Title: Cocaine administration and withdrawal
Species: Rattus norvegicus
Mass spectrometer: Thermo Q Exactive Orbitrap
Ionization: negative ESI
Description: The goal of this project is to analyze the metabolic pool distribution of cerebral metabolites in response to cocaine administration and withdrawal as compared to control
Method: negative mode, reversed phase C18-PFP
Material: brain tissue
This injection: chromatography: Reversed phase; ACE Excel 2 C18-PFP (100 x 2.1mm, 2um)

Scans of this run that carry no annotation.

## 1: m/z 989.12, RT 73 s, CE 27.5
major: 323.27; 664.94; 827.05 | minor: 502.76; 545.33; 587.05; 605.12; 707.12; 749.21; 766.95; 869.24; 910.96; 928.75; 971.31

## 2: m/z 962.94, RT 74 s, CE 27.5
major: 665.18; 766.94; 827.06 | minor: 323.14; 586.78; 604.59; 638.72; 707.14; 749.25; 809.20; 842.97; 853.63; 903.79

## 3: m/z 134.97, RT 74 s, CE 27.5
major: 134.90 | minor: 91.02; 91.95

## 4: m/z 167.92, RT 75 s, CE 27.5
major: 123.97; 147.99 | minor: 168.12

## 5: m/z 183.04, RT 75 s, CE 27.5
major: 164.97 | minor: 139.00

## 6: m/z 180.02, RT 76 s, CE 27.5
major: 162.88 | minor: 92.97; 119.07; 136.06; 137.09; 164.04; 179.99

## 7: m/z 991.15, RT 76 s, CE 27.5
major: 485.17; 486.18; 606.02; 665.03; 666.05; 750.10; 827.21; 828.09; 912.16 | minor: 604.96; 708.31; 767.98; 870.25; 930.12

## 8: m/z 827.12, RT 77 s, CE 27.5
major: 383.16; 485.18; 503.06; 545.24; 587.11; 605.04; 647.21; 664.99; 749.13; 809.18 | minor: 340.95; 442.85; 575.05; 766.91

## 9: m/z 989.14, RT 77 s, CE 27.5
major: 485.19; 605.08; 665.04; 749.04; 827.03; 911.14 | minor: 383.25; 503.05; 545.23; 707.30; 766.95; 869.29; 929.16; 971.24

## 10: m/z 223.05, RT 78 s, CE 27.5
major: 205.13; 206.01

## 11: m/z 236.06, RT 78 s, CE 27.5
major: 147.96; 191.09; 192.00 | minor: 163.98; 174.08; 193.04

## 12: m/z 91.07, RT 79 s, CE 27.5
major: 91.00 | minor: 58.85; 70.98; 88.96

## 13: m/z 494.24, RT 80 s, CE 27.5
major: 160.95; 221.16; 374.26; 413.02; 434.28; 449.00; 450.23; 451.51; 454.99; 456.17; 464.03; 485.23 | minor: 142.91; 408.33

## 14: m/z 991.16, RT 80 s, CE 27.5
major: 503.02; 504.11; 604.98; 605.94; 665.01; 666.08; 749.25; 750.12; 768.00; 827.20; 828.05; 911.53; 912.22; 930.11

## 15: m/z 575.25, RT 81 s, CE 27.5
major: 493.94; 515.34; 536.24; 545.08 | minor: 190.09; 222.13; 344.01; 449.21; 464.24; 495.09; 531.26; 532.01; 557.47; 560.33

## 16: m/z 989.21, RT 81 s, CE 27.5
major: 503.14; 545.30; 604.99; 665.07; 748.94; 767.09; 827.03; 911.13 | minor: 574.80; 647.11; 707.26; 869.24; 929.21; 971.13

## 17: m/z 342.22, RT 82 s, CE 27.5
major: 226.06; 227.08 | minor: 132.05; 228.12; 297.11; 298.14; 324.04

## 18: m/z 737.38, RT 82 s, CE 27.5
major: 575.26; 596.30; 617.05; 626.22; 656.16; 677.31; 698.19; 707.09 | minor: 604.78; 639.23; 655.45; 656.98; 677.98; 698.85

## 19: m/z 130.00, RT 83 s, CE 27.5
major: 130.12

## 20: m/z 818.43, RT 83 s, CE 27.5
major: 656.15; 677.39; 698.16; 737.20; 758.28; 779.19; 788.17 | minor: 485.24; 617.32; 626.10; 647.11; 707.13; 737.99

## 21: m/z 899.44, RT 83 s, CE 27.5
major: 698.31; 737.26; 758.23; 779.31; 818.26; 839.33; 860.35; 869.20 | minor: 485.15; 707.31; 758.92; 788.17; 827.21; 839.95

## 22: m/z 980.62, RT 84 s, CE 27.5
major: 818.19; 839.44; 860.19; 869.26; 899.50; 920.35; 941.31; 950.19 | minor: 728.20; 779.21; 818.82; 860.83; 941.98; 950.79

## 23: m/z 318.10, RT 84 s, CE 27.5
major: 274.06

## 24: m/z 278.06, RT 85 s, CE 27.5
major: 187.98; 230.12 | minor: 100.96; 115.96; 158.04; 160.91; 199.97; 218.02; 260.16

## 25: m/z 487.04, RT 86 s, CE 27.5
major: 243.13 | minor: 200.12

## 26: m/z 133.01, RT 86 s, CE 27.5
major: 133.15

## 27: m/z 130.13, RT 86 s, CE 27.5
major: 130.11

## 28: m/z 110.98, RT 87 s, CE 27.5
major: 110.90

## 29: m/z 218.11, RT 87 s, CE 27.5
major: 87.95 | minor: 146.02

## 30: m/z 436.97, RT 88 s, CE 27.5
major: 218.22
